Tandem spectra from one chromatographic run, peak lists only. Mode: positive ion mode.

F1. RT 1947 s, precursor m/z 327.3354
peak ProductMz I(rel)
1 131.0751 2
2 133.0412 4
3 174.9662 10
4 182.9994 2
5 208.9268 2
6 215.0996 4
7 217.1586 3
8 225.1674 2
9 235.1909 3
10 247.2581 2
11 251.0357 100
12 253.2308 6
13 267.1435 10
14 268.2722 8
15 269.1617 3
16 271.0643 3
17 281.3384 8
18 282.1581 3
19 299.2949 3
20 309.2597 23
21 310.2166 4
22 318.7037 2

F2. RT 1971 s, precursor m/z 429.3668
peak ProductMz I(rel)
1 98.9840 100
2 149.0444 5
3 206.0724 4
4 208.9523 47
5 318.9208 7
6 341.0166 8
7 346.2280 3
8 359.0272 14
9 412.2741 5

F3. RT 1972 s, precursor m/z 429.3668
peak ProductMz I(rel)
1 208.8341 11
2 318.8636 100
3 319.8819 3
4 340.9857 19
5 411.2533 3
6 412.2502 7

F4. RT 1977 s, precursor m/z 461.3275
peak ProductMz I(rel)
1 205.9981 6
2 208.0103 8
3 322.2903 35
4 360.2251 10
5 378.2495 26
6 443.3367 71
7 444.3009 100
8 445.2131 6

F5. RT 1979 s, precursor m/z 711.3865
peak ProductMz I(rel)
1 428.6786 13
2 441.3719 15
3 507.3196 15
4 537.3031 17
5 570.4246 22
6 590.5737 35
7 591.4579 61
8 613.4955 58
9 619.4819 14
10 623.4337 14
11 625.9094 38
12 627.1011 17
13 637.2262 14
14 651.4679 15
15 653.4282 100
16 665.7751 13
17 667.1350 19
18 680.8483 31
19 692.9014 48
20 693.8290 37
21 695.3899 16
22 703.2794 23

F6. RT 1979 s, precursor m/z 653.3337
peak ProductMz I(rel)
1 117.0097 81
2 147.0201 17
3 189.0305 22
4 211.0513 16
5 241.0617 29
6 245.0931 53
7 246.0963 24
8 259.0123 16
9 323.1769 18
10 324.1793 22
11 353.1866 48
12 354.1897 56
13 361.0949 15
14 383.1972 25
15 384.2008 40
16 391.1059 52
17 392.1090 45
18 402.2113 16
19 417.1576 19
20 418.1611 22
21 447.1685 70
22 448.1718 100

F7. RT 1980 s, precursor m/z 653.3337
peak ProductMz I(rel)
1 353.2347 6
2 354.1999 7
3 370.2260 3
4 384.1694 4
5 391.0777 17
6 392.0824 17
7 401.3145 3
8 402.2321 4
9 418.2708 3
10 447.1572 73
11 448.1436 100
12 598.3363 3
13 624.3717 2

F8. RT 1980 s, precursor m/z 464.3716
peak ProductMz I(rel)
1 128.9534 5
2 142.0229 6
3 171.1378 8
4 181.0584 9
5 193.0585 5
6 194.0625 4
7 208.0694 20
8 209.0728 16
9 210.0851 9
10 211.0889 7
11 322.3104 16
12 323.3126 47
13 332.3129 6
14 353.2615 5
15 362.2379 4
16 363.2440 15
17 380.2523 22
18 381.2548 100
19 409.3299 4
20 419.3081 7
21 446.3182 42
22 447.3018 63

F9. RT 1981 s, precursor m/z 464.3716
peak ProductMz I(rel)
1 171.0938 4
2 193.0583 2
3 210.1898 4
4 223.0665 3
5 322.3867 11
6 323.3211 27
7 325.2992 2
8 362.3690 4
9 363.3122 9
10 378.9732 2
11 380.2822 7
12 381.2396 25
13 383.2777 3
14 419.3918 19
15 428.3835 2
16 445.4212 3
17 446.3083 87
18 447.2917 100
19 448.3244 11

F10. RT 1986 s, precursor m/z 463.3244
peak ProductMz I(rel)
1 170.0261 2
2 207.9531 7
3 210.0109 7
4 266.2086 3
5 322.2707 32
6 323.2757 8
7 324.2588 2
8 362.2142 9
9 379.3311 4
10 380.2320 19
11 408.4234 2
12 409.2804 2
13 444.3063 12
14 445.2974 99
15 446.3196 100
16 447.3457 3

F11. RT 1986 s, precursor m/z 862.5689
peak ProductMz I(rel)
1 107.0490 30
2 120.9660 16
3 163.1110 60
4 164.1150 13
5 184.0726 57
6 207.9974 88
7 219.1734 66
8 220.1768 25
9 443.2455 9
10 491.2501 9
11 498.2202 8
12 499.2271 9
13 593.2715 13
14 655.5604 10
15 677.5477 11
16 679.4901 16
17 703.4969 14
18 721.4976 100
19 739.5118 8
20 775.5186 91
21 801.4572 12
22 819.4747 38

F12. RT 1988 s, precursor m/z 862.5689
peak ProductMz I(rel)
1 207.9754 5
2 498.2724 6
3 499.3181 7
4 591.6818 6
5 592.3588 40
6 593.3153 100
7 644.3598 5
8 648.5096 11
9 649.3940 18
10 655.7039 8
11 677.6035 26
12 705.3740 5
13 721.6542 23
14 739.5847 19
15 775.0514 6
16 775.7164 80
17 777.3787 8
18 801.4901 9
19 803.4556 12
20 819.5757 99
21 826.6382 6
22 844.5542 45

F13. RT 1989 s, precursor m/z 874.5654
peak ProductMz I(rel)
1 184.0165 12
2 524.4952 9
3 569.3865 6
4 590.2704 11
5 678.6095 9
6 689.6599 66
7 702.6659 10
8 730.6511 7
9 733.7780 12
10 751.4110 13
11 754.5842 7
12 756.6633 10
13 787.5654 18
14 789.4967 17
15 815.6865 16
16 824.6006 11
17 831.6464 11
18 838.6461 12
19 842.6256 11
20 855.6427 9
21 856.5107 100
22 857.7017 21

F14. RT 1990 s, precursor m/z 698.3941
peak ProductMz I(rel)
1 294.9102 4
2 478.5240 4
3 513.4502 7
4 527.9019 4
5 557.5458 14
6 577.6311 10
7 578.4385 7
8 599.5001 27
9 600.5342 100
10 601.3787 8
11 610.5153 5
12 613.1994 14
13 635.6174 6
14 636.2639 8
15 637.7346 5
16 640.4887 5
17 641.9564 10
18 653.4915 6
19 655.6549 5
20 670.9279 4
21 680.7117 10
22 689.6060 10

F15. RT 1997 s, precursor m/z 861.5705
peak ProductMz I(rel)
1 219.0566 5
2 483.2535 2
3 486.2592 3
4 498.2888 10
5 592.1835 100
6 643.3027 2
7 648.1946 16
8 649.1422 3
9 676.5966 5
10 704.2943 3
11 720.4695 5
12 738.5410 4
13 774.6606 7
14 775.6749 2
15 776.3831 5
16 802.5115 9
17 817.5485 2
18 818.4882 5
19 825.5098 2
20 843.6541 12
21 844.5308 3
22 852.6976 5

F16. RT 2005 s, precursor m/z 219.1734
peak ProductMz I(rel)
1 87.9979 19
2 95.0796 4
3 112.9673 3
4 119.0885 6
5 121.0085 10
6 135.0258 13
7 139.0552 3
8 149.1184 18
9 159.1773 6
10 163.1506 100
11 173.1719 8
12 174.9438 22
13 177.0346 10
14 191.0627 6
15 201.1162 9

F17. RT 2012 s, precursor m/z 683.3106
peak ProductMz I(rel)
1 309.3215 4
2 341.6534 2
3 625.3168 2
4 638.5632 4
5 646.8297 2
6 664.8177 5
7 666.1929 100
8 666.8459 7
9 674.6381 2

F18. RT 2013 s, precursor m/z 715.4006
peak ProductMz I(rel)
1 547.2149 14
2 603.2774 74
3 659.3403 22
4 715.4026 100

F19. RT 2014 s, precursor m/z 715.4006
peak ProductMz I(rel)
1 603.3795 13
2 659.3497 100

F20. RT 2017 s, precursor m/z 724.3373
peak ProductMz I(rel)
1 359.3493 8
2 360.3209 12
3 580.6676 7
4 583.5845 20
5 603.5654 9
6 604.5443 6
7 625.5143 100
8 626.6091 37
9 638.6605 7
10 639.3350 11
11 660.7113 6
12 661.5350 6
13 664.3469 9
14 665.5789 6
15 666.2029 8
16 668.1027 8
17 673.1948 6
18 681.4861 10
19 692.5297 6
20 705.6433 14
21 706.5438 54
22 707.4757 11

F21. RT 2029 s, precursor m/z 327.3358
peak ProductMz I(rel)
1 95.0854 4
2 98.9840 100
3 109.1009 6
4 111.0440 4
5 128.9534 6
6 153.0696 8
7 164.9197 17
8 166.9931 3
9 167.9465 3
10 174.9918 16
11 215.0683 4
12 224.9775 4
13 232.9167 4
14 233.0356 20
15 234.0388 4
16 251.0464 5

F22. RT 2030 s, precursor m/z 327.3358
peak ProductMz I(rel)
1 133.0777 4
2 153.1887 3
3 163.1025 2
4 174.9419 9
5 213.1247 2
6 244.9164 2
7 250.9328 100
8 263.2755 2
9 266.9328 4
10 269.1506 6
11 271.2044 2
12 281.2424 20
13 282.1170 2
14 285.3123 6
15 309.1153 21
16 310.2211 7

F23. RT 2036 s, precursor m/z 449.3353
peak ProductMz I(rel)
1 123.0691 7
2 148.9072 6
3 218.9674 8
4 251.2640 6
5 290.0259 7
6 321.6865 7
7 330.2767 7
8 333.3057 8
9 367.0211 8
10 386.1356 6
11 387.3937 11
12 389.1798 15
13 390.1064 13
14 393.1005 17
15 404.1905 24
16 404.9822 8
17 406.3433 12
18 413.2857 6
19 431.3988 100
20 432.3539 19
21 433.1769 28
22 440.2943 6

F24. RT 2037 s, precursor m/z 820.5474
peak ProductMz I(rel)
1 184.0157 100
2 478.3000 4
3 582.4542 2
4 637.6410 4
5 679.6045 15
6 697.4866 4
7 733.5995 2
8 735.5525 4
9 761.5292 25
10 777.4928 14
11 784.5481 3
12 802.6130 14

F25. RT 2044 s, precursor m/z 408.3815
peak ProductMz I(rel)
1 115.1389 3
2 126.1180 4
3 144.0695 100
4 247.2574 5
5 265.2359 12
6 282.2258 58
7 362.1271 2
8 363.2762 8
9 390.3924 36
10 391.3168 4

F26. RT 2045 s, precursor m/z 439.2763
peak ProductMz I(rel)
1 219.1739 14
2 221.1102 100
3 439.2766 23

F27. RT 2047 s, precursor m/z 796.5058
peak ProductMz I(rel)
1 95.0854 4
2 109.0642 2
3 124.9376 3
4 124.9990 5
5 146.9810 7
6 183.1002 2
7 184.0727 100
8 217.1213 3
9 264.2670 9
10 266.2834 11
11 292.3070 2
12 315.1994 4
13 364.2615 3
14 416.1278 3
15 536.9745 2
16 560.0484 2
17 613.4788 10
18 648.3234 2
19 724.2284 2
20 749.2642 2

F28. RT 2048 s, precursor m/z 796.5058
peak ProductMz I(rel)
1 184.0047 21
2 364.2483 10
3 371.3399 7
4 433.2921 7
5 465.2585 6
6 512.2698 6
7 574.4476 5
8 591.4563 6
9 613.5821 20
10 616.5880 11
11 634.7477 8
12 637.4619 6
13 653.4872 5
14 655.5106 64
15 673.6619 10
16 704.5652 5
17 737.4644 100
18 753.3123 39
19 760.7031 14
20 778.5820 66
21 780.1029 12
22 787.3958 7

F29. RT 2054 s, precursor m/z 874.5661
peak ProductMz I(rel)
1 171.1377 16
2 184.0726 100
3 203.0421 7
4 207.9983 18
5 215.2620 6
6 227.2001 39
7 228.2007 10
8 283.2669 8
9 367.0282 8
10 391.1930 6
11 397.0422 7
12 496.2292 6
13 532.3500 7
14 678.3148 8
15 689.5050 22
16 722.3771 7
17 787.4432 6

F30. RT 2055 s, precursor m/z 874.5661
peak ProductMz I(rel)
1 227.1600 17
2 294.1533 4
3 570.3009 6
4 592.3096 4
5 614.4849 6
6 670.5759 5
7 689.4910 69
8 702.6880 5
9 733.4664 5
10 755.6255 5
11 760.5120 4
12 769.4916 4
13 776.6823 5
14 787.5355 35
15 789.2170 6
16 810.6530 5
17 812.0078 4
18 815.4524 23
19 830.6416 4
20 842.7025 8
21 856.6062 100
22 857.5311 4

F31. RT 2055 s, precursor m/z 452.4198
peak ProductMz I(rel)
1 93.1295 6
2 128.9533 21
3 133.1535 6
4 156.1393 8
5 174.1484 100
6 196.1301 9
7 241.1300 6
8 325.7326 5
9 338.0735 5
10 369.1310 7
11 428.3512 5

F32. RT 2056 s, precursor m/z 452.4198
peak ProductMz I(rel)
1 207.0254 10
2 219.2166 7
3 239.2114 8
4 251.2614 6
5 281.1892 8
6 283.1932 12
7 332.3295 7
8 344.0871 13
9 366.9060 27
10 368.1059 11
11 380.4095 15
12 391.3528 6
13 394.3839 23
14 396.2110 12
15 407.3864 43
16 408.0981 12
17 411.3027 6
18 413.7731 9
19 416.0505 11
20 417.4288 21
21 434.4169 66
22 435.3854 100

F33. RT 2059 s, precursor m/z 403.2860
peak ProductMz I(rel)
1 170.0176 12
2 198.1799 3
3 200.2313 3
4 205.9828 27
5 264.2536 5
6 320.1893 49
7 384.2810 5
8 385.3727 7
9 386.2446 100

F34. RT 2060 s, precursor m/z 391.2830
peak ProductMz I(rel)
1 71.0698 8
2 113.0656 27
3 148.9212 98
4 166.9462 19
5 261.0047 27
6 278.0187 2
7 279.0763 100
8 373.3338 3

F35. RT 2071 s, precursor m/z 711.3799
peak ProductMz I(rel)
1 199.1538 20
2 427.3211 10
3 450.3672 6
4 565.7552 11
5 569.5624 7
6 571.4965 9
7 591.7168 5
8 595.5463 8
9 611.4048 12
10 612.4487 11
11 613.6440 12
12 621.3790 7
13 650.8698 17
14 653.3667 80
15 663.0834 7
16 666.1989 34
17 675.0447 8
18 684.8041 6
19 693.1422 16
20 695.2089 6
21 702.3723 11
22 711.3756 100

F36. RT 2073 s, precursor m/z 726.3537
peak ProductMz I(rel)
1 341.2704 2
2 363.7581 2
3 468.3828 2
4 584.5325 4
5 585.4669 10
6 605.6019 12
7 606.5883 4
8 627.6428 100
9 628.5850 45
10 641.2450 6
11 641.9081 2
12 653.3380 8
13 662.3927 3
14 666.3660 4
15 671.5614 4
16 682.1687 5
17 683.7535 5
18 693.4648 4
19 707.7921 5
20 708.5853 10
21 709.5757 4

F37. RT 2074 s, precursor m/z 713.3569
peak ProductMz I(rel)
1 385.3810 7
2 403.4101 8
3 437.4911 9
4 509.6926 7
5 583.1686 7
6 592.5059 15
7 603.5103 7
8 615.3108 59
9 616.2297 12
10 620.3505 7
11 624.3746 7
12 627.4299 8
13 628.8353 7
14 649.7402 20
15 650.3960 100
16 653.4784 11
17 654.7059 13
18 655.6893 22
19 657.4978 9
20 668.2334 8
21 695.2522 21
22 696.5286 38

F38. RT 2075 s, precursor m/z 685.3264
peak ProductMz I(rel)
1 221.1273 4
2 341.0259 7
3 342.1323 3
4 355.1359 8
5 356.0968 12
6 423.3359 6
7 429.1094 40
8 430.1040 100
9 446.1595 9
10 479.4021 4
11 586.7014 5
12 600.1265 5
13 603.2460 6
14 622.3299 4
15 640.8004 4
16 642.4301 8
17 649.3350 8
18 652.1201 3
19 655.1259 4
20 666.5308 5
21 667.5336 10
22 668.3781 15

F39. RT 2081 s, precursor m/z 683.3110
peak ProductMz I(rel)
1 283.1754 10
2 307.1077 8
3 309.2268 8
4 325.0566 7
5 341.3821 7
6 342.2026 7
7 343.1510 9
8 399.3782 12
9 538.6897 8
10 542.3629 14
11 562.5195 8
12 566.4354 7
13 592.7201 9
14 598.1447 7
15 606.4431 7
16 608.8005 9
17 626.6248 10
18 637.8013 15
19 638.4312 11
20 640.4991 7
21 654.8959 8
22 666.2068 100

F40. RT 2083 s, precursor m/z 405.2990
peak ProductMz I(rel)
1 99.1024 6
2 141.1493 9
3 149.0150 19
4 193.0910 8
5 195.1685 7
6 208.0349 12
7 247.1715 49
8 261.1353 28
9 265.1481 6
10 275.1332 31
11 279.0344 10
12 287.2945 6
13 289.1478 28
14 293.2414 9
15 319.9657 6
16 322.2176 19
17 331.1889 9
18 341.9071 11
19 347.2554 9
20 361.1467 6
21 387.2698 79
22 388.3041 100

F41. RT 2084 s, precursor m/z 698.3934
peak ProductMz I(rel)
1 150.0226 9
2 168.0765 6
3 191.0507 12
4 307.1966 5
5 343.1768 6
6 392.2916 6
7 452.2703 9
8 478.3856 5
9 480.4453 7
10 485.4567 5
11 502.1773 5
12 518.1342 5
13 529.4330 7
14 545.3476 6
15 558.5317 8
16 577.6437 8
17 599.5588 45
18 600.5605 100
19 613.2510 5
20 637.9078 9
21 680.5731 15
22 681.4262 15

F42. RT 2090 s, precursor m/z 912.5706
peak ProductMz I(rel)
1 91.0541 2
2 93.0697 2
3 105.0701 2
4 124.9372 9
5 142.9477 3
6 176.9919 11
7 198.9732 3
8 373.2099 7
9 374.2129 5
10 385.2729 29
11 509.2030 95
12 510.2058 100
13 527.2130 44
14 528.2164 47
15 561.2557 2
16 562.2595 4
17 583.2389 6
18 584.2423 7
19 838.4352 4

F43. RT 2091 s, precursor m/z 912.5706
peak ProductMz I(rel)
1 385.2569 38
2 509.2139 100
3 510.2170 49
4 511.2298 6
5 527.3037 2
6 528.3545 3
7 825.5366 3
8 867.5216 3
9 893.5509 3
10 894.4896 4

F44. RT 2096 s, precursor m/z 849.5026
peak ProductMz I(rel)
1 223.0642 5
2 293.1936 23
3 295.2927 9
4 311.2408 18
5 341.0717 6
6 383.2260 6
7 385.2769 100
8 387.3156 8
9 465.2726 19
10 621.5057 18
11 664.5754 16
12 695.5302 19
13 706.4694 5
14 751.6160 7
15 757.4895 18
16 775.5638 15
17 790.6837 13
18 793.6643 11
19 806.5774 6
20 813.7168 10
21 817.7760 8
22 831.6412 87

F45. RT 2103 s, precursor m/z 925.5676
peak ProductMz I(rel)
1 509.5060 10
2 541.3999 35
3 573.9620 9
4 587.3376 9
5 665.5052 22
6 723.8790 8
7 740.5480 7
8 791.5513 8
9 824.6149 6
10 827.4774 7
11 836.1552 11
12 838.6907 15
13 839.4598 18
14 840.5535 12
15 859.3948 17
16 865.3563 12
17 866.2937 9
18 867.4282 6
19 881.3507 7
20 896.6541 7
21 907.5547 100
22 908.5345 20

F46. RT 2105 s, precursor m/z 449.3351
peak ProductMz I(rel)
1 123.1366 4
2 155.0631 2
3 225.2501 3
4 237.1772 3
5 290.2215 6
6 295.3606 4
7 305.3631 4
8 313.8575 3
9 327.3629 3
10 353.2716 3
11 363.1833 4
12 371.2849 6
13 375.2099 5
14 377.2740 3
15 390.2165 3
16 391.2981 7
17 392.2018 6
18 393.4828 9
19 415.6507 3
20 431.4162 100
21 432.3849 11
22 433.3887 9

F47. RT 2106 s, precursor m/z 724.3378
peak ProductMz I(rel)
1 276.2692 5
2 438.2482 5
3 454.4710 6
4 457.2791 5
5 483.5414 6
6 501.4048 4
7 529.4167 7
8 570.7759 7
9 580.7581 17
10 594.3131 7
11 603.6462 14
12 610.5692 5
13 625.6235 100
14 626.6378 32
15 662.5769 5
16 665.5042 5
17 673.9036 4
18 689.4647 4
19 692.7549 7
20 699.9030 7
21 705.6959 23
22 706.5248 35

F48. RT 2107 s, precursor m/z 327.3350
peak ProductMz I(rel)
1 133.1501 5
2 165.1752 5
3 174.9890 13
4 183.0709 6
5 192.2039 4
6 239.1159 3
7 240.0695 4
8 243.1608 4
9 245.0438 3
10 250.9785 100
11 253.1191 7
12 254.8369 7
13 261.3171 6
14 265.0378 3
15 268.9071 7
16 279.2193 3
17 281.2806 23
18 291.1451 7
19 299.2450 3
20 309.2041 18
21 310.2498 4
22 327.3321 64

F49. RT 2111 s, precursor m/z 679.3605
peak ProductMz I(rel)
1 275.2044 29
2 396.9803 33
3 411.0479 27
4 438.2081 30
5 455.2708 35
6 469.7430 36
7 494.1290 30
8 507.5358 51
9 569.1602 48
10 581.6116 61
11 590.9833 38
12 593.8669 65
13 594.4707 100
14 610.2252 41
15 623.3892 32
16 633.6694 82
17 635.3843 48
18 645.4210 26
19 651.5240 84
20 656.8166 36
21 661.7220 67
22 662.5030 33

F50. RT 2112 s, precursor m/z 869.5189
peak ProductMz I(rel)
1 341.2968 11
2 385.2664 38
3 386.2509 48
4 387.3277 16
5 388.3540 11
6 626.5877 12
7 684.5710 41
8 697.6398 31
9 728.4694 9
10 771.6954 24
11 776.3639 10
12 777.5240 8
13 782.5665 9
14 784.3459 14
15 784.9612 15
16 810.4497 22
17 813.4581 9
18 825.5602 13
19 826.6039 18
20 837.6001 9
21 851.6095 100
22 852.3781 12

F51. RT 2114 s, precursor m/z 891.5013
peak ProductMz I(rel)
1 386.3434 2
2 407.1629 7
3 408.2339 9
4 409.2437 3
5 488.1494 3
6 505.2321 56
7 506.2118 100
8 507.2136 63
9 804.6147 4
10 873.4659 26

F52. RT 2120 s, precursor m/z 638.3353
peak ProductMz I(rel)
1 101.8997 3
2 120.0505 3
3 128.9533 4
4 142.8937 3
5 181.1484 3
6 205.0271 3
7 282.7882 4
8 322.7748 4
9 391.8622 2
10 393.0832 10
11 393.7883 3
12 394.0899 8
13 444.6954 3
14 525.1724 8
15 526.1826 31
16 530.9885 3
17 548.0210 3
18 572.2959 3
19 581.2423 12
20 582.2446 100
21 621.3083 14
22 626.6418 4

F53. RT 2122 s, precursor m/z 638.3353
peak ProductMz I(rel)
1 187.0425 4
2 314.1955 6
3 335.1486 4
4 337.3876 4
5 354.0172 3
6 449.1964 4
7 490.4463 3
8 526.2474 3
9 550.3389 5
10 571.2299 2
11 581.2466 13
12 582.3007 100
13 594.4620 3
14 603.6506 3
15 620.2819 2

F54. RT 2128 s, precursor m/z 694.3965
peak ProductMz I(rel)
1 184.1093 18
2 342.0288 15
3 353.2795 56
4 431.1957 15
5 463.5332 15
6 509.4357 16
7 521.6317 14
8 551.5570 100
9 554.6219 29
10 579.6813 70
11 596.6362 32
12 609.8199 45
13 621.6666 65
14 626.9711 14
15 631.5571 29
16 636.6118 17
17 637.4612 62
18 638.5530 85
19 648.6584 30
20 650.5813 24
21 674.5814 17
22 676.5419 38

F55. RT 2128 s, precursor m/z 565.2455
peak ProductMz I(rel)
1 215.1144 4
2 241.1829 4
3 271.1766 12
4 279.0764 6
5 335.1471 20
6 453.1229 7
7 509.1933 100
8 565.2494 8

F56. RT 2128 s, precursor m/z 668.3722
peak ProductMz I(rel)
1 147.1170 4
2 216.1458 5
3 223.0508 11
4 224.0539 7
5 271.2048 5
6 272.2088 6
7 273.2111 3
8 279.1140 10
9 280.1176 9
10 336.1768 4
11 433.1522 8
12 434.1558 14
13 435.1584 15
14 453.1217 3
15 454.1248 12
16 455.1277 12
17 509.1868 4
18 510.1864 20
19 511.1900 33
20 567.2526 3
21 622.3120 12
22 623.3147 100

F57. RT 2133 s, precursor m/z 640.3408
peak ProductMz I(rel)
1 331.3878 30
2 341.4056 29
3 388.2263 100
4 390.4067 37
5 434.2393 97
6 440.2000 19
7 475.2068 22
8 517.1296 44
9 542.3334 35
10 580.5247 71
11 584.5765 51
12 622.6262 98
13 623.5158 48

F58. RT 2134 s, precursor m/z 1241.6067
peak ProductMz I(rel)
1 621.3922 100
2 643.4395 10
3 838.5123 4
4 886.2957 9
5 974.5851 4
6 1211.9684 10
7 1233.6125 13

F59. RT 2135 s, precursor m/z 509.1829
peak ProductMz I(rel)
1 222.9904 12
2 279.0813 8
3 397.0782 4
4 453.1359 100
5 509.1826 15

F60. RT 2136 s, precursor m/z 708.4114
peak ProductMz I(rel)
1 424.1838 88
2 622.9991 98
3 662.1466 24
4 675.4645 100
5 689.6519 71

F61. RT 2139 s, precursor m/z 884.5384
peak ProductMz I(rel)
1 422.1408 14
2 526.3416 44
3 583.1620 21
4 600.1843 49
5 606.1165 15
6 624.3275 17
7 742.2531 41
8 797.7725 100
9 804.4241 55
10 825.3448 12
11 840.3285 11
12 860.5426 28
13 866.1633 70
14 873.4154 9

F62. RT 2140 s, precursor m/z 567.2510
peak ProductMz I(rel)
1 215.0899 3
2 216.1742 5
3 244.1382 3
4 271.2581 4
5 272.2945 5
6 273.2254 6
7 335.3389 9
8 336.2075 14
9 337.2936 12
10 377.1738 4
11 378.1340 6
12 379.1566 6
13 455.0957 7
14 455.7216 3
15 510.3261 33
16 511.2872 100

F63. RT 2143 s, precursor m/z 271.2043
peak ProductMz I(rel)
1 105.0469 2
2 145.0900 4
3 159.0465 41
4 159.9314 4
5 163.2098 2
6 173.0275 4
7 187.1707 6
8 197.1797 7
9 213.1149 7
10 215.1568 100
11 245.1126 2

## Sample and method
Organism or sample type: Mus musculus
Instrument: LTQ Orbitrap Velos
Preparation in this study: MPLEx chloroform/methanol extraction of homogenized cortex, lipid phase analysed by reversed-phase LC-MS/MS (C18 HSS T3 150 mm column), positive mode, LTQ Orbitrap Velos.
Sample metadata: method: LC-MS/MS lipidomics, positive mode, C18 150 mm; time: 2 days; extract: MPLEx chloroform/methanol, lipid phase; material: brain cortex; treatment: wild-type West Nile virus; strain: C57BL/6J
Study: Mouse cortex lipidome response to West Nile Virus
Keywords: omics, lipidomics, WNV
Repository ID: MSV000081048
